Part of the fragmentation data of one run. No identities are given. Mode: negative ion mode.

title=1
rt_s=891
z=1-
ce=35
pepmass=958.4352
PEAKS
940.3018/100
496.5912/12
923.2578/11
914.5504/11
842.5867/9
541.4573/7
849.8384/7
896.5082/6
564.6558/6
611.5706/5
898.9743/5
877.5583/5
644.9740/5
639.4044/5
782.3206/5
870.5020/5
784.5541/5
671.5372/4
673.4420/4
928.6928/4
883.3820/4
470.8414/4
END

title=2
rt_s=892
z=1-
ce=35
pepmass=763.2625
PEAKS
745.3661/100
719.4562/39
744.4347/32
545.0043/28
718.4534/25
640.6859/24
689.3849/23
731.0771/21
413.1058/16
383.3661/15
703.4796/15
522.4226/15
735.6344/14
493.4130/13
462.3962/11
715.3240/11
516.2676/11
633.4403/10
685.2946/9
351.1725/9
461.4337/9
630.7835/8
END

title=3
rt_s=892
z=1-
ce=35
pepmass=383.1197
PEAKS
321.1140/100
235.1906/29
178.9389/29
221.0731/27
203.0997/24
365.1248/23
142.9261/22
339.1331/21
161.0344/19
112.9964/19
263.0657/18
364.1917/16
185.0382/14
323.1026/12
131.0069/12
338.1309/11
141.0755/7
119.0381/5
148.8522/5
303.0944/5
244.9806/5
353.2980/4
END

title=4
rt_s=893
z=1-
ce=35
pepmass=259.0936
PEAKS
181.0903/100
130.0558/26
127.9608/17
241.0672/15
215.0132/6
87.8786/3
146.0362/2
END

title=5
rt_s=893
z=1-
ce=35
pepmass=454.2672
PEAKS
308.2970/100
242.1838/43
436.3419/37
224.0770/19
290.2779/19
435.2555/10
198.0856/9
206.1703/7
423.2678/7
393.3790/6
410.4029/6
437.3675/4
195.1849/4
180.1296/3
409.3076/3
211.1993/2
348.1137/2
424.2874/1
392.3686/1
181.2037/1
341.3646/1
264.2219/1
END

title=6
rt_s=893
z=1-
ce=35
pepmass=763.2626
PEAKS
719.4518/100
745.4927/52
718.4562/42
545.2721/42
503.0169/39
573.4847/27
407.0251/24
733.5249/24
587.4963/23
583.1522/21
744.2234/21
297.2005/20
322.7839/18
646.6198/17
592.9291/17
728.5867/15
442.7885/13
257.1120/13
664.4650/11
673.6398/10
534.5263/10
561.4386/9
END

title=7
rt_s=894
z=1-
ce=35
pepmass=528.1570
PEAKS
483.3239/100
510.3583/95
484.3246/81
509.2988/76
366.3122/45
430.2786/28
399.3112/26
412.4019/25
511.3796/17
498.3848/17
426.1899/16
413.3611/14
466.2722/14
497.3349/13
518.7336/12
368.3176/11
381.1787/9
242.1365/9
440.4005/9
485.4640/8
386.2794/8
382.4654/8
END

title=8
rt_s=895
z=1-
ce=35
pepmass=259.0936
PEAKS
180.9927/100
130.0338/24
128.0341/15
241.1804/15
215.1212/6
87.9881/3
145.9679/2
END

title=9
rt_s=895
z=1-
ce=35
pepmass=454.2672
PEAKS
308.3251/100
242.2313/45
436.3108/44
224.1676/21
290.3279/18
198.2442/8
435.2125/8
180.0794/6
423.3117/6
206.1222/5
410.3510/5
409.2061/4
437.2607/4
393.4007/4
211.2176/3
195.1523/3
424.3535/1
350.2903/1
365.3447/1
END

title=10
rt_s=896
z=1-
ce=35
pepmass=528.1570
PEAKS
483.4097/100
510.2521/94
484.3091/70
399.4122/70
509.2928/56
430.3037/38
366.2980/33
468.2093/16
518.7927/15
426.2618/14
511.4083/13
498.3367/13
413.3627/13
368.2555/12
486.2978/12
284.2424/12
412.2097/10
466.3134/10
411.4454/9
369.2725/9
465.2418/8
228.2422/8
END

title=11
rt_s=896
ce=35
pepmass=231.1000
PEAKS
187.0146/100
130.0468/10
213.0682/1
73.9448/1
END

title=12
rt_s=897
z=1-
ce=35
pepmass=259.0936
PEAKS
180.9893/100
129.9568/25
240.9826/19
127.9520/14
215.1108/8
87.9849/2
146.0588/2
199.1217/1
214.2477/1
END

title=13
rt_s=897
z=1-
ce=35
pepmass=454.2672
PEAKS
308.2524/100
242.1285/44
436.3361/44
224.2043/19
290.2989/18
435.2236/12
423.2588/9
198.1989/8
206.1675/8
410.3940/5
409.2277/5
437.3588/5
180.1869/4
195.2021/3
211.1976/3
350.2988/2
424.2786/1
418.1863/1
363.1876/1
262.2812/1
END

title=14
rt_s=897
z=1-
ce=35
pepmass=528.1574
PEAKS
510.3504/100
483.3781/98
509.3231/88
484.3154/64
399.4623/63
366.3523/44
430.3276/33
413.3369/32
468.1510/26
381.0793/24
492.2558/22
495.5324/18
497.3570/14
485.3967/13
466.1478/13
426.2232/12
511.3922/12
440.3710/11
368.2885/10
412.2285/10
467.2919/10
285.2539/9
END

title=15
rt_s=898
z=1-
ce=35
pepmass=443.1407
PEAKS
412.2732/100
413.3085/22
355.2755/9
425.3172/6
398.3593/5
296.3680/4
380.1801/3
424.3363/3
356.4170/3
201.1547/3
397.3435/2
383.3295/2
399.3896/2
369.2643/2
297.2495/1
328.1682/1
407.0681/1
341.0670/1
252.2486/1
170.8913/1
245.1346/1
240.1851/1
END

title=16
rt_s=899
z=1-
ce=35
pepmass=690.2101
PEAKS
503.1300/100
442.9115/68
646.3044/64
383.2748/58
341.0737/56
671.3020/27
645.6806/18
412.9047/17
672.3260/16
485.0995/13
628.3544/3
323.0552/3
557.4514/2
526.8342/2
305.1265/2
574.3855/2
592.4239/2
347.3143/2
673.2636/1
602.3096/1
571.7684/1
472.9243/1
END

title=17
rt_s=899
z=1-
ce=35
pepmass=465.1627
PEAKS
447.1978/100
421.2894/17
318.1916/2
336.2170/2
END

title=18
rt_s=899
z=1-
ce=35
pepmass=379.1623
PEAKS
264.1838/100
220.0503/26
361.2987/25
335.2731/19
334.1814/19
131.0541/7
233.1483/5
349.2854/4
360.6594/4
291.2550/3
317.1820/3
146.0736/2
113.9290/1
202.1780/1
278.2095/1
247.0431/1
END

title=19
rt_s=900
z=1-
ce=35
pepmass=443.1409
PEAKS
412.2821/100
355.3506/12
413.3513/8
398.3318/5
424.3181/4
171.0744/3
380.3312/3
201.0367/2
240.1266/2
196.1531/2
425.4216/1
297.2487/1
356.3188/1
END

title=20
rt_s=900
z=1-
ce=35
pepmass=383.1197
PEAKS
321.1443/100
365.1314/38
203.0181/32
221.1468/31
179.0483/30
143.0701/29
263.0012/28
112.8955/26
235.1866/21
160.8639/16
339.2823/16
141.0412/14
118.9149/11
130.9421/9
364.1713/8
124.9724/8
185.1323/8
303.1646/6
338.2085/6
323.1224/5
170.9113/5
250.0668/4
END

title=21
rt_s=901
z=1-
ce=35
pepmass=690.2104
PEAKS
503.1041/100
646.0579/83
383.2705/68
341.0750/62
443.0947/54
671.3388/50
672.4476/29
413.0027/18
442.4944/13
485.1863/12
628.3910/6
323.1279/5
412.3848/4
654.3019/3
484.3492/2
440.4673/2
601.7330/2
653.2426/2
499.1819/2
574.3376/2
673.4989/2
659.2649/2
END

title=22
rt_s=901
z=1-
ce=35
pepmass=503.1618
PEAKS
486.3593/100
484.3045/71
261.1501/46
485.2946/40
374.2459/32
458.3384/21
373.3547/17
341.0476/17
469.3011/16
459.2906/13
383.2589/13
321.1615/12
389.3200/10
442.9777/9
242.2393/7
441.2276/7
440.4178/7
355.4016/6
257.2437/5
473.1797/4
467.3172/4
468.3289/4
END

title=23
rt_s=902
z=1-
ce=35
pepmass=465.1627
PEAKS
447.2131/100
421.1830/12
318.2414/3
336.2995/1
END

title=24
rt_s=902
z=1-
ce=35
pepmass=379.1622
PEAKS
264.1301/100
220.1417/33
361.1994/32
334.1993/21
335.2809/20
130.9745/6
349.3275/5
233.1509/4
113.9734/4
317.1580/4
146.0454/2
217.1863/2
291.2963/2
277.7455/1
247.1465/1
292.3026/1
289.2266/1
END

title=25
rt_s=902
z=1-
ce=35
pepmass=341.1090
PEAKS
226.0744/100
323.1837/87
179.0723/66
266.2833/65
296.8981/55
203.1381/47
204.1296/36
171.0600/31
322.2583/30
255.1873/28
213.1617/23
182.1003/20
324.2012/19
311.0204/18
193.1918/18
113.9546/17
221.1034/15
235.1802/14
169.0406/13
257.2077/10
279.0191/10
225.1797/10
END

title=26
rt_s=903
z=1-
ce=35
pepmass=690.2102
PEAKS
503.0146/100
646.1410/73
443.0977/58
341.1393/49
383.2581/49
671.3089/18
672.4348/17
413.0187/16
485.2035/10
442.4818/8
221.1359/3
473.1132/3
323.0536/3
412.3624/2
628.3017/2
660.2574/1
348.4030/1
592.3893/1
627.0705/1
484.4565/1
END

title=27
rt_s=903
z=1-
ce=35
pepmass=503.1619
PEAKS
484.2903/100
486.2885/73
485.2585/58
261.1494/43
340.9762/35
383.2590/24
458.3781/24
469.2303/23
443.0885/22
374.3016/17
373.4495/16
412.8181/12
355.2302/11
459.3766/11
242.2408/9
387.4011/7
178.9465/7
329.3611/7
241.1975/6
440.3887/6
389.4037/6
321.0969/5
END

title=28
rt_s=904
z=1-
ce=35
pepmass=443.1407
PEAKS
412.3013/100
355.3743/12
413.3647/8
424.3224/5
398.2996/4
201.0386/3
171.1750/2
425.3624/2
380.3389/2
240.2815/1
196.2272/1
END

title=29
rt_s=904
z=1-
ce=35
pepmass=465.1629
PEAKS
447.2112/100
421.3214/23
318.1613/3
336.2024/3
300.1107/1
END

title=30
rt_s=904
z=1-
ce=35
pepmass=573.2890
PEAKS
555.3366/100
556.3475/42
511.3260/4
538.3024/3
512.4398/2
537.3412/2
557.4190/1
232.1148/1
530.4395/1
END

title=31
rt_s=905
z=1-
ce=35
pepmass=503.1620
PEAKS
486.3875/100
485.2868/65
261.1414/42
484.3116/36
374.2971/33
341.0426/21
469.2558/20
458.3430/19
383.3166/17
373.2613/15
389.4011/12
459.3790/11
242.0995/9
321.1271/8
443.1144/7
441.3414/6
320.2364/6
412.9109/6
260.2997/6
440.3692/6
473.2393/5
329.3381/4
END

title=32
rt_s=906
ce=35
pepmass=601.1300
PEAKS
383.2531/100
583.3575/79
582.3586/44
341.1052/34
556.3893/19
258.1306/19
443.0428/18
178.9748/14
557.2997/14
584.2186/10
503.1318/8
565.2729/7
470.3279/7
485.3442/7
221.0180/7
566.3917/7
541.1690/6
355.3082/6
571.5156/6
570.4880/5
413.2627/5
502.2765/5
END

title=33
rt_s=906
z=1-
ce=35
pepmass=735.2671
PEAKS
717.4791/100
575.4117/28
716.7858/19
691.3815/19
692.5087/17
705.4318/15
690.6525/13
381.3338/11
545.3748/7
364.1934/6
435.2156/6
621.4680/6
358.2438/5
534.5261/5
586.3541/5
593.3352/5
699.7044/4
265.1166/4
252.1125/3
670.4924/3
403.6790/3
573.2935/3
END

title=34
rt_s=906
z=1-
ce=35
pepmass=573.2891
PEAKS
555.3388/100
556.3214/48
511.4100/3
512.3907/3
538.2853/2
557.3087/2
537.2000/1
232.0924/1
339.3325/1
END

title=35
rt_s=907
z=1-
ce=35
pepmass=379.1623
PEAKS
264.1163/100
220.0756/31
361.1675/30
335.1858/24
334.1767/9
130.9629/6
233.0035/5
349.3177/3
146.0361/3
317.1586/3
291.2117/2
260.1835/1
112.9646/1
292.0828/1
114.0256/1
END

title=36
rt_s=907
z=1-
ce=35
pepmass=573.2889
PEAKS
555.3283/100
511.2794/4
556.3940/3
537.2325/2
339.2057/1
538.2393/1
529.4024/1
END

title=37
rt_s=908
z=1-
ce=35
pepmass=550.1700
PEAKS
531.2793/100
532.2856/96
506.3674/21
503.9722/20
505.2693/15
403.2889/12
520.3947/11
502.8324/11
519.4224/9
346.2128/9
487.3537/9
259.1560/6
444.1823/6
488.3411/5
445.2892/5
404.2715/5
460.1581/5
533.3611/4
386.0930/4
434.2133/4
275.0710/4
421.3539/4
END

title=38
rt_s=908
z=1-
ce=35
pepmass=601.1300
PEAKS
583.4315/100
383.2764/95
582.3925/68
340.9709/29
442.9985/29
556.4376/22
557.4750/15
178.9585/14
258.1776/14
541.0858/11
485.3164/9
566.3995/8
584.3035/8
538.4007/7
465.1366/7
502.2942/5
565.4585/5
414.2758/5
570.0839/5
221.0811/4
571.5623/4
466.7812/4
END

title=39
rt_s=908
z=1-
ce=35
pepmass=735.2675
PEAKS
717.4120/100
691.5296/17
699.3967/10
295.0328/7
575.5208/7
466.3647/7
457.3344/5
681.7525/5
655.4271/5
648.3761/4
645.2797/4
630.6322/4
251.0750/4
371.0953/4
627.2398/3
398.4059/3
427.3031/3
718.3474/3
496.4584/3
557.5771/3
480.3997/3
580.6605/2
END

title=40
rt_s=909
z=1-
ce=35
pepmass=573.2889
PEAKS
555.3262/100
556.2908/38
511.3275/4
538.3140/2
537.2846/2
529.3423/2
512.2581/1
557.3560/1
339.2741/1
END

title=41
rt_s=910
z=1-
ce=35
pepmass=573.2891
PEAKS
555.2938/100
511.3578/5
556.2519/3
537.2114/2
538.3839/2
312.0309/1
493.4122/1
529.3670/1
END

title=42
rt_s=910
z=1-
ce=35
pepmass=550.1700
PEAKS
532.3325/100
531.3061/95
506.3406/32
505.3203/32
504.0837/25
488.2599/23
421.4219/13
519.1835/13
275.1653/13
520.4116/13
541.4899/13
540.6986/12
438.3026/11
463.4041/11
435.4569/10
514.1965/9
437.2426/7
533.3876/6
496.2141/6
346.2799/6
462.3463/5
403.2202/5
END

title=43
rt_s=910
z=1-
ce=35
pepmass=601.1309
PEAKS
583.3730/100
383.1651/91
582.4221/75
258.2455/36
341.1470/35
556.2905/22
557.3421/18
442.9953/17
502.4676/14
413.1512/12
570.4247/11
178.8910/10
540.8629/9
584.2622/9
485.3532/8
221.0610/8
355.2375/8
565.3073/7
503.2352/7
513.3073/6
539.1836/6
566.3625/6
END

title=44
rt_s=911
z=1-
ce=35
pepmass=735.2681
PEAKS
717.4403/100
691.3464/20
699.6080/12
575.3542/7
647.1691/6
570.3077/6
365.4420/5
517.4197/5
606.4694/5
598.5599/4
427.1899/4
705.5646/3
669.5333/3
593.4125/3
505.4673/2
580.4391/2
522.4623/2
634.6714/2
483.4083/2
698.8890/2
465.3070/2
603.2189/2
END

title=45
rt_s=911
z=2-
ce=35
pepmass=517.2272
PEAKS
499.3300/100
386.1682/8
500.2989/8
368.1306/8
498.4875/7
469.2668/6
271.1732/4
487.3699/4
482.3122/3
473.2615/3
253.1717/3
481.2795/3
241.2114/2
387.2491/2
402.2222/2
388.2972/2
256.1182/1
472.2816/1
455.0748/1
338.2046/1
END

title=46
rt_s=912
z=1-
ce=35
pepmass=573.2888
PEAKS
555.3124/100
511.3945/5
556.2648/4
537.2571/2
529.3848/1
339.1816/1
538.1347/1
END

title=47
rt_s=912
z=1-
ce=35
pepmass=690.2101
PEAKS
672.3621/100
673.4176/76
647.3703/36
504.1249/32
646.4257/30
503.0944/28
442.8101/22
645.7038/20
628.3288/20
383.2054/19
340.9363/16
593.4200/16
342.0679/13
384.1046/10
661.4248/10
660.2603/8
629.2778/7
473.2734/6
655.3839/6
631.3795/5
627.6158/5
544.0139/5
END

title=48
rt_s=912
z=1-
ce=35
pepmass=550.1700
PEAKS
531.2713/100
532.3815/80
503.1266/31
505.3270/30
506.2091/19
520.2671/16
540.6188/11
504.1011/11
346.2878/10
463.3942/9
421.2829/9
487.2802/8
502.2404/7
461.4224/6
529.0529/6
430.2155/5
541.5898/5
445.0814/4
514.4158/4
488.0350/4
490.2083/4
407.4410/4
END

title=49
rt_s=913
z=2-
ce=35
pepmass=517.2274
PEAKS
499.2480/100
469.3545/8
386.2540/8
500.2929/7
368.1675/7
271.1749/4
481.2709/4
482.3160/3
487.4904/3
241.1640/3
253.1535/2
473.4031/2
388.2155/2
402.2428/1
472.2885/1
387.2424/1
330.1766/1
338.2614/1
END

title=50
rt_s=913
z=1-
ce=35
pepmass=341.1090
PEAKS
203.1787/100
297.1852/93
323.1272/81
254.9729/55
322.1769/41
113.9466/28
266.2926/27
226.1527/25
324.3881/22
213.0524/21
267.1499/21
293.2372/19
187.1106/18
195.0179/16
161.1782/15
257.0278/14
130.0502/14
298.3051/13
144.8181/13
179.0327/13
183.0740/13
181.9064/12
END

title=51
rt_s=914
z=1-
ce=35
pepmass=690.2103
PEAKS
503.0198/100
646.1021/80
442.9913/56
341.1144/49
383.2170/46
672.3521/45
673.4692/23
647.2672/23
412.9863/22
504.0449/12
485.0859/8
384.2310/6
629.3191/4
444.0554/4
669.3485/4
221.0755/3
654.5917/3
628.4450/3
422.3282/3
342.0624/3
413.9254/3
627.3298/2
END

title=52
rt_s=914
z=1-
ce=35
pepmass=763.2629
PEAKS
745.4545/100
719.4532/55
744.4030/41
718.3446/30
558.6649/24
383.1859/21
620.6224/21
480.5181/19
726.4583/19
425.2970/18
727.3848/18
733.4556/18
709.0927/17
387.1895/17
545.3248/15
665.3358/14
587.3980/14
443.1065/13
627.3737/13
732.4119/12
489.4835/10
714.5641/10
END

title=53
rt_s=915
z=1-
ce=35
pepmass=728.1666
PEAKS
564.0610/100
359.7762/66
709.4142/28
710.3271/22
383.1911/22
566.1202/20
521.9795/18
683.5610/13
240.0450/10
668.1179/10
541.2408/9
252.0166/9
341.1191/9
684.4504/8
269.8612/7
638.3118/6
503.2792/6
461.9526/5
385.2927/5
269.2441/5
630.4055/3
431.2271/3
END

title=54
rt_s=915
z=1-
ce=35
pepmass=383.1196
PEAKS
321.2125/100
203.0693/46
113.0394/37
179.0377/33
143.0280/31
263.1363/31
161.0352/28
235.1970/26
365.2688/25
339.3066/24
140.9945/20
221.1543/20
184.9750/14
119.0484/11
323.1898/11
245.0517/6
167.0582/6
130.9802/6
303.1445/6
341.1888/5
148.9698/5
237.2398/4
END

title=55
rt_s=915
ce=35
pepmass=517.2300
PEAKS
499.2659/100
386.2890/8
368.1850/7
500.3539/6
469.3204/5
271.1850/4
482.3520/3
487.2098/3
481.3271/2
241.1344/2
473.3448/2
388.2329/2
253.2014/1
472.2949/1
END

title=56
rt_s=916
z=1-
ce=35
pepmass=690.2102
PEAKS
672.3879/100
503.0844/81
646.1565/63
442.9091/44
341.0631/42
673.4912/41
647.3234/40
383.1633/40
412.8871/18
504.1913/16
660.3012/15
485.0591/11
561.4232/11
628.2531/10
444.1085/9
626.5074/7
593.4370/6
629.2955/6
413.9108/6
602.9542/5
341.9906/5
681.5994/5
END

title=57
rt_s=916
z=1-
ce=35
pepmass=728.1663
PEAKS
564.0745/100
359.9515/52
710.4262/23
668.1664/23
709.4675/22
383.1826/22
566.1520/19
252.0522/15
521.9650/14
683.6094/13
269.9848/10
402.1728/9
638.0949/7
385.3912/7
684.4566/7
240.0605/6
665.4769/5
540.5526/4
503.3251/4
666.5038/4
608.1092/3
462.0712/3
END

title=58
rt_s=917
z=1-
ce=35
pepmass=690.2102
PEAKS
674.3297/100
673.4169/24
657.4456/17
648.4348/16
559.3738/11
647.2086/7
577.4609/6
656.8116/5
505.1583/5
383.2669/4
675.4600/4
442.9846/4
384.4335/4
594.1923/4
340.9359/4
602.4439/4
662.5276/3
503.1459/3
504.0841/3
443.9649/3
445.0439/3
518.6928/3
END

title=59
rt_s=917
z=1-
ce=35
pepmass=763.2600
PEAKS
745.5325/100
746.5545/37
503.1756/24
601.0626/21
744.6587/21
718.7202/21
719.4786/20
545.2596/17
341.1212/16
547.2105/13
648.4422/13
587.4065/13
589.7916/11
727.4642/11
665.5413/11
697.2596/10
632.3740/10
732.6960/9
558.9633/9
559.5816/8
646.7142/8
614.9645/8
END

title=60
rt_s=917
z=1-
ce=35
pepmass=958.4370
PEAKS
940.5703/100
454.3665/56
939.7442/50
922.5766/16
913.7663/16
854.5678/11
914.6697/10
921.6680/9
683.1522/8
318.3163/7
596.7110/7
281.7223/6
896.6196/6
732.9423/6
928.2819/5
583.9824/5
923.3469/5
838.3233/5
941.3914/5
416.3670/5
503.3165/5
808.3386/5
END

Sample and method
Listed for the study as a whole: food metagenome, blank sample
Mass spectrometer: LTQ-FT (Thermo Fisher Scientific)
This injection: food: Natto; organism: food metagenome
Project: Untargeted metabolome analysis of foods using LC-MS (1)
